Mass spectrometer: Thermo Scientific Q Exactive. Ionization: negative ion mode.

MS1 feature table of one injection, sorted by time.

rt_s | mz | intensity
164 | 405.132 | 5.9e5
164 | 267.101 | 5.6e5
164 | 283.096 | 5.3e5
164 | 463.175 | 5.1e5
164 | 193.027 | 4.5e5
164 | 263.106 | 4.5e5
164 | 433.163 | 4.4e5
164 | 293.117 | 1.5e6
164 | 159.066 | 1.5e6
164 | 363.122 | 1.5e6
164 | 407.148 | 1.3e6
164 | 411.180 | 1.3e6
164 | 337.107 | 1.2e6
164 | 259.155 | 1.2e6
164 | 341.138 | 1.1e6
164 | 305.080 | 1.1e6
164 | 325.143 | 1.1e6
164 | 351.158 | 1.0e6
164 | 427.170 | 1.0e6
164 | 410.201 | 1.0e6
164 | 281.116 | 1.0e6
164 | 425.159 | 8.7e5
164 | 580.362 | 8.5e5
164 | 449.194 | 8.4e5
164 | 381.133 | 8.3e5
164 | 263.069 | 8.1e5
164 | 437.159 | 8.0e5
164 | 355.134 | 8.0e5
164 | 367.117 | 8.0e5
164 | 451.174 | 7.7e5
164 | 355.152 | 7.5e5
164 | 375.121 | 7.4e5
164 | 437.195 | 7.3e5
164 | 435.179 | 7.1e5
164 | 237.090 | 7.0e5
164 | 337.216 | 6.9e5
164 | 297.111 | 6.8e5
164 | 509.253 | 6.8e5
164 | 405.168 | 6.6e5
164 | 337.123 | 6.3e5
164 | 435.143 | 6.0e5
164 | 449.175 | 5.8e5
164 | 379.188 | 5.7e5
164 | 453.190 | 5.6e5
164 | 323.163 | 5.6e5
164 | 377.173 | 5.4e5
164 | 425.177 | 5.4e5
164 | 381.114 | 4.9e5
164 | 397.200 | 4.7e5
164 | 495.237 | 4.7e5
164 | 439.175 | 4.7e5
164 | 507.236 | 4.5e5
164 | 351.105 | 4.5e5
164 | 419.148 | 4.5e5
164 | 239.051 | 4.4e5
164 | 381.150 | 4.2e5
164 | 237.054 | 1.6e6
164 | 423.180 | 1.6e6
164 | 379.117 | 1.4e6
164 | 367.153 | 1.1e6
164 | 335.091 | 8.0e5
164 | 481.222 | 7.7e5
164 | 353.174 | 6.7e5
164 | 339.158 | 6.3e5
164 | 309.075 | 5.5e5
164 | 321.075 | 5.2e5
164 | 235.075 | 5.1e5
164 | 309.148 | 5.0e5
164 | 311.108 | 4.8e5
164 | 391.117 | 4.5e5
164 | 295.112 | 4.3e5
164 | 449.159 | 4.1e5
164 | 595.289 | 3.8e5
164 | 383.129 | 3.7e5
164 | 389.136 | 3.7e5
164 | 265.049 | 3.5e5
165 | 379.153 | 1.2e6
165 | 279.065 | 9.3e5
165 | 295.132 | 8.9e5
165 | 297.092 | 8.8e5
165 | 281.080 | 7.4e5
165 | 339.122 | 6.7e5
165 | 528.309 | 6.5e5
165 | 172.041 | 6.0e5
165 | 469.221 | 5.8e5
165 | 421.200 | 5.2e5
165 | 425.195 | 4.6e5
165 | 325.106 | 4.6e5
165 | 399.179 | 4.3e5
165 | 192.067 | 4.2e5
165 | 421.128 | 3.8e5
165 | 524.300 | 1.5e6
165 | 476.279 | 1.1e6
165 | 571.290 | 8.7e5
165 | 395.148 | 8.3e5
165 | 478.295 | 7.4e5
165 | 423.143 | 6.6e5
165 | 568.268 | 5.9e5
165 | 325.087 | 5.7e5
165 | 508.341 | 4.6e5
